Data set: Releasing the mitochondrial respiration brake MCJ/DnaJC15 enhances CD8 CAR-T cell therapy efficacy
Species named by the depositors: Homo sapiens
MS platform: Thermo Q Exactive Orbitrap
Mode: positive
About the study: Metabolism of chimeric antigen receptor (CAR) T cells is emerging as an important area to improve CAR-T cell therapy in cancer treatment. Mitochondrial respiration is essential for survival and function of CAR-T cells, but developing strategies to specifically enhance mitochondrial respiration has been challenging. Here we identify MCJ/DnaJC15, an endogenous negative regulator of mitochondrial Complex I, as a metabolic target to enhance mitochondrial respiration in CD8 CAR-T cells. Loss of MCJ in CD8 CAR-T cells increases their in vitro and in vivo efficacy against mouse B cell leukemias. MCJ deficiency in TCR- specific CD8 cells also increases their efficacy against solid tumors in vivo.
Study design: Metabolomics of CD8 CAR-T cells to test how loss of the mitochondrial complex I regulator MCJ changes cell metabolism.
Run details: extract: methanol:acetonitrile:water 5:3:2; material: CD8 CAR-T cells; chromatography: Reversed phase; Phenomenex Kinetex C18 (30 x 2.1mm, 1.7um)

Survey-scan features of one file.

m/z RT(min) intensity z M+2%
143.073 0.39 1.9e5 - -
294.993 0.39 1.6e5 - -
335.106 0.40 8.1e6 1 4
190.050 0.42 4.0e5 - -
253.191 0.42 3.0e5 - -
121.028 0.45 1.6e5 - -
295.094 0.45 1.8e5 1 -
442.147 0.45 1.8e5 1 -
114.091 0.46 3.4e6 1 -
283.175 0.47 4.7e5 - -
159.969 0.47 3.2e5 - -
300.202 0.47 2.4e5 - -
163.133 0.47 3.5e5 - -
325.220 0.47 1.7e5 1 -
143.997 0.47 1.6e5 - -
227.175 0.48 2.3e5 - -
621.444 0.51 3.1e5 - -
130.159 0.51 2.1e5 - -
316.212 0.51 8.0e5 - -
344.228 0.51 5.9e5 - -
327.202 0.51 4.3e5 - -
384.772 0.51 2.9e5 2 -
617.949 0.51 2.4e5 - -
706.082 0.51 2.0e5 - -
706.225 0.51 1.9e5 - -
618.073 0.51 1.9e5 - -
823.596 0.51 1.7e5 - -
705.940 0.51 1.6e5 - -
178.086 0.52 5.6e5 - -
300.199 0.52 4.5e5 - -
246.170 0.52 2.6e5 - -
279.159 0.53 2.5e6 1 -
432.280 0.53 1.6e6 - -
388.254 0.53 1.1e6 - -
324.217 0.53 1.0e6 - -
263.103 0.53 5.7e5 - -
301.141 0.53 4.9e5 - -
125.986 0.53 4.8e5 - -
351.101 0.53 3.9e5 - -
377.145 0.53 3.6e5 - -
444.125 0.53 3.6e5 - -
403.232 0.53 3.6e5 1 -
155.974 0.53 2.7e5 - -
371.228 0.53 2.6e5 - -
340.260 0.53 2.3e5 - -
247.097 0.53 2.0e5 - -
223.097 0.53 1.6e5 - -
335.106 0.53 1.3e8 1 4
357.088 0.53 6.1e6 - -
520.333 0.53 1.9e6 1 -
476.306 0.53 1.7e6 - -
560.328 0.53 7.1e5 - -
289.100 0.53 4.6e5 - -
516.301 0.53 4.2e5 - -
391.284 0.53 3.6e5 1 -
416.228 0.53 3.0e5 - -
436.342 0.53 2.4e5 1 -
215.126 0.53 1.8e5 - -
608.385 0.54 1.6e6 1 -
113.964 0.54 1.3e6 - -
648.380 0.54 9.0e5 - -
604.354 0.54 8.4e5 - -
565.362 0.54 5.2e5 - -
180.102 0.54 3.3e5 - -
251.103 0.54 2.1e5 - -
143.040 0.54 1.7e5 - -
584.356 0.54 1.0e6 2 -
562.343 0.54 8.0e5 2 -
692.406 0.54 6.2e5 - -
399.246 0.54 6.0e5 - -
696.438 0.54 5.6e5 - -
390.733 0.54 3.7e5 - -
453.343 0.54 3.5e5 - -
518.317 0.54 3.4e5 - -
368.720 0.54 3.2e5 - -
340.209 0.54 3.0e5 - -
780.459 0.54 2.5e5 - -
672.409 0.55 1.5e6 2 -
628.382 0.55 1.3e6 - -
694.422 0.55 1.3e6 2 -
606.369 0.55 1.2e6 2 -
512.985 0.55 9.9e5 3 -
141.959 0.55 9.2e5 - -
498.310 0.55 8.9e5 3 -
716.435 0.55 8.8e5 2 -
738.448 0.55 8.1e5 2 -
194.081 0.55 7.9e5 - -
483.634 0.55 7.4e5 - -
421.259 0.55 6.8e5 - -
379.249 0.55 5.9e5 - -
760.461 0.55 4.7e5 - -
465.286 0.55 4.7e5 - -
355.063 0.55 2.2e6 1 -
527.995 0.55 5.9e5 - -
782.474 0.55 2.2e5 - -
172.133 0.56 2.0e5 - -
247.107 0.56 7.6e7 1 1
353.116 0.56 3.5e7 1 4
159.092 0.56 3.4e7 1 -
188.070 0.56 3.3e7 1 -
309.126 0.56 3.1e7 1 4
201.102 0.56 2.7e7 1 -
269.089 0.56 1.8e7 1 -
229.097 0.56 1.1e7 1 -
205.097 0.56 9.3e6 - -
170.060 0.56 6.5e6 1 -
130.065 0.56 5.3e6 1 -
146.060 0.56 4.9e6 - -
292.165 0.56 3.7e6 - -
144.081 0.56 3.6e6 - -
132.081 0.56 3.5e6 - -
118.065 0.56 2.7e6 - -
375.098 0.56 2.5e6 1 -
331.109 0.56 2.1e6 - -
342.054 0.56 1.3e6 - -
117.057 0.56 1.2e6 - -
184.076 0.56 1.0e6 - -
183.092 0.56 8.8e5 - -
298.064 0.56 7.1e5 - -
251.185 0.56 5.6e5 - -
273.167 0.56 4.2e5 - -
241.204 0.56 4.0e5 - -
337.004 0.56 4.0e5 - -
369.014 0.56 3.2e5 - -
347.033 0.56 3.1e5 - -
156.081 0.56 2.9e5 - -
287.233 0.56 2.7e5 - -
184.170 0.56 2.5e5 - -
213.142 0.56 2.4e5 - -
399.004 0.56 2.4e5 - -
404.073 0.56 2.4e5 - -
114.037 0.56 2.3e5 - -
217.064 0.56 1.9e5 - -
385.220 0.56 1.6e5 - -
160.043 0.57 2.6e6 1 5
342.264 0.57 2.4e6 1 -
176.071 0.58 1.2e6 - -
307.111 0.58 1.6e5 - -
217.107 0.58 3.1e5 - -
198.149 0.58 2.2e5 - -
167.013 0.59 1.4e6 1 -
343.129 0.59 7.1e5 - -
140.986 0.59 5.6e5 - -
185.984 0.59 5.5e5 - -
102.034 0.59 2.2e5 - -
186.222 0.59 1.8e5 - -
197.001 0.59 1.0e6 1 9
183.078 0.59 7.4e5 - -
149.060 0.59 5.3e5 - -
212.165 0.59 3.7e5 - -
151.035 0.59 3.5e5 1 13
98.984 0.59 2.4e5 - -
208.039 0.59 2.1e5 - -
200.996 0.59 1.9e5 - -
230.175 0.59 1.8e5 - -
171.149 0.60 3.7e5 1 -
471.306 0.60 3.5e5 - -
151.112 0.60 3.1e5 - -
200.165 0.61 2.8e5 - -
528.180 0.61 1.9e5 1 -
226.180 0.61 4.2e6 1 -
244.191 0.61 2.1e6 1 -
266.173 0.61 1.1e6 - -
180.175 0.61 9.3e5 - -
198.185 0.61 6.3e5 - -
289.248 0.61 3.8e5 - -
367.132 0.61 3.8e5 - -
163.148 0.61 1.9e5 - -
293.196 0.61 1.6e5 - -
98.512 0.62 3.2e5 - -
378.239 0.62 2.8e5 - -
182.985 0.63 5.7e6 1 5
154.990 0.63 5.5e6 1 -
274.274 0.63 2.7e6 1 -
110.020 0.63 1.2e6 - -
196.017 0.63 9.3e5 1 -
169.977 0.63 7.9e5 1 -
213.983 0.63 7.5e5 1 27
301.285 0.63 7.2e5 - -
128.951 0.63 6.9e5 - -
224.012 0.63 6.3e5 1 13
214.180 0.63 4.8e5 - -
111.984 0.63 4.1e5 - -
261.088 0.63 3.7e5 - -
139.018 0.63 3.5e5 - -
152.995 0.63 3.4e5 - -
180.990 0.63 3.3e5 - -
138.995 0.63 3.1e5 - -
283.070 0.63 2.0e5 - -
343.296 0.64 8.9e5 - -
139.988 0.64 7.7e5 - -
240.232 0.64 6.7e5 - -
290.269 0.64 4.7e5 - -
141.983 0.64 4.1e5 - -
322.186 0.64 3.6e5 - -
288.253 0.64 1.7e5 - -
295.227 0.64 5.6e5 - -
182.154 0.64 2.9e5 - -
181.015 0.64 2.6e5 - -
331.248 0.64 2.2e5 - -
427.267 0.64 2.0e5 1 -
350.218 0.64 1.7e5 - -
225.196 0.64 1.6e5 - -
228.196 0.65 8.1e6 1 -
443.233 0.65 2.3e6 1 -
250.178 0.65 1.7e6 1 -
211.169 0.65 6.8e5 - -
261.110 0.65 6.7e5 - -
193.159 0.65 6.2e5 - -
175.148 0.65 6.1e5 - -
163.075 0.65 4.4e5 - -
229.180 0.65 3.9e5 - -
200.237 0.65 1.6e5 - -
230.248 0.66 1.4e6 1 -
273.254 0.66 1.0e6 1 -
279.093 0.66 5.8e5 - -
272.258 0.66 3.9e5 - -
214.253 0.66 2.2e5 - -
194.154 0.66 4.5e5 1 -
302.305 0.67 3.9e5 - -
158.154 0.67 1.5e6 - -
353.230 0.67 6.1e5 1 -
790.559 0.69 1.4e6 1 12
773.493 0.69 1.2e6 - -
838.559 0.69 5.4e5 1 -
327.008 0.69 4.4e5 - -
177.055 0.69 3.9e5 - -
762.528 0.69 3.3e5 1 -
627.535 0.69 3.2e5 1 -
605.550 0.69 3.1e5 1 -
263.081 0.69 2.8e5 - -
98.984 0.69 2.7e5 - -
111.020 0.69 2.0e5 - -
477.380 0.69 2.0e5 - -
140.011 0.69 1.7e5 - -
577.519 0.69 1.7e5 1 -
603.534 0.69 1.7e5 - -
463.327 0.69 1.6e5 - -
223.988 0.69 1.6e5 - -
376.259 0.69 1.8e8 1 3
421.317 0.69 1.1e8 1 3
393.286 0.69 8.3e7 1 3
460.269 0.69 4.5e7 1 5
415.211 0.69 3.3e7 1 4
449.348 0.69 1.1e7 1 4
768.538 0.69 6.3e6 1 -
432.238 0.69 5.5e6 1 -
398.241 0.69 5.0e6 1 -
414.215 0.69 4.1e6 - -
437.193 0.69 3.9e6 1 4
751.511 0.69 3.5e6 1 -
119.085 0.69 2.9e6 - -
281.138 0.69 1.1e6 - -
796.569 0.69 9.4e5 - -
83.060 0.69 9.1e5 1 -
304.300 0.69 7.3e5 1 -
135.080 0.69 6.4e5 - -
435.332 0.69 6.2e5 - -
813.684 0.69 5.9e5 1 -
291.192 0.69 4.8e5 - -
137.988 0.69 3.8e5 - -
840.574 0.69 3.2e5 1 -
629.550 0.69 3.2e5 1 -
788.544 0.69 3.0e5 1 -
94.063 0.69 2.8e5 - -
814.560 0.69 2.2e5 1 -
812.542 0.69 2.1e5 1 -
473.265 0.69 1.6e5 - -
453.167 0.70 2.6e6 1 -
488.301 0.70 7.8e5 1 -
358.084 0.70 5.9e5 - -
486.265 0.70 4.8e5 - -
494.324 0.70 3.4e5 1 -
526.293 0.70 2.7e5 - -
502.293 0.70 8.5e5 - -
288.253 0.70 3.1e5 - -
746.605 0.70 2.5e5 1 15
568.340 0.71 1.9e5 - -
395.363 0.72 1.0e6 1 -
544.340 0.72 4.5e5 1 -
520.340 0.72 3.9e5 1 -
392.254 0.73 4.8e5 1 -
437.312 0.73 4.5e5 1 -
98.984 0.75 3.6e5 - -
267.172 0.76 1.3e6 - -
576.411 0.76 2.7e5 - -
149.023 0.79 1.1e6 1 -
279.159 0.79 6.2e5 1 -
301.141 0.79 3.0e5 - -
317.115 0.79 2.1e5 - -
100.039 0.81 2.0e5 1 -
98.071 0.81 1.9e5 - -
140.082 0.81 1.1e6 1 -
179.093 0.81 5.0e5 1 -
104.107 0.83 1.1e6 1 -
424.363 0.84 3.2e5 1 -
468.389 0.84 2.8e5 1 -
512.415 0.84 1.8e5 - -
363.310 0.84 1.6e5 - -
127.123 0.85 9.7e5 1 -
107.060 0.85 9.4e5 1 -
131.060 0.85 3.0e5 - -
104.107 0.88 2.0e6 - -
103.955 0.88 8.1e5 - -
144.976 0.89 2.1e5 - -
540.447 0.89 1.9e5 - -
103.955 0.90 1.5e6 - -
107.060 0.90 1.2e6 - -
414.215 0.90 1.1e6 1 -
105.953 0.90 7.3e5 - -
376.259 0.90 6.2e5 - -
144.986 0.90 5.8e5 - -
144.987 0.90 4.7e5 - -
167.154 0.90 4.3e5 - -
398.241 0.90 4.0e5 - -
144.989 0.90 3.7e5 - -
393.286 0.90 3.4e5 - -
814.632 0.90 3.3e5 - -
746.605 0.90 2.5e5 - -
421.317 0.90 1.7e5 - -
83.060 0.90 3.6e5 - -
684.203 0.90 1.9e5 - -
145.979 0.94 3.2e5 - -
144.976 0.94 2.9e5 - -
101.071 0.94 1.8e5 - -
144.982 0.99 4.6e7 1 52
810.598 0.99 4.9e5 - -
835.666 0.99 2.0e5 - -
104.107 1.00 7.6e6 1 -
127.123 1.00 3.5e6 1 -
107.060 1.00 2.5e6 - -
131.060 1.00 1.2e6 - -
122.924 1.00 4.1e5 - -
226.951 1.00 3.8e5 - -
135.003 1.00 2.3e5 - -
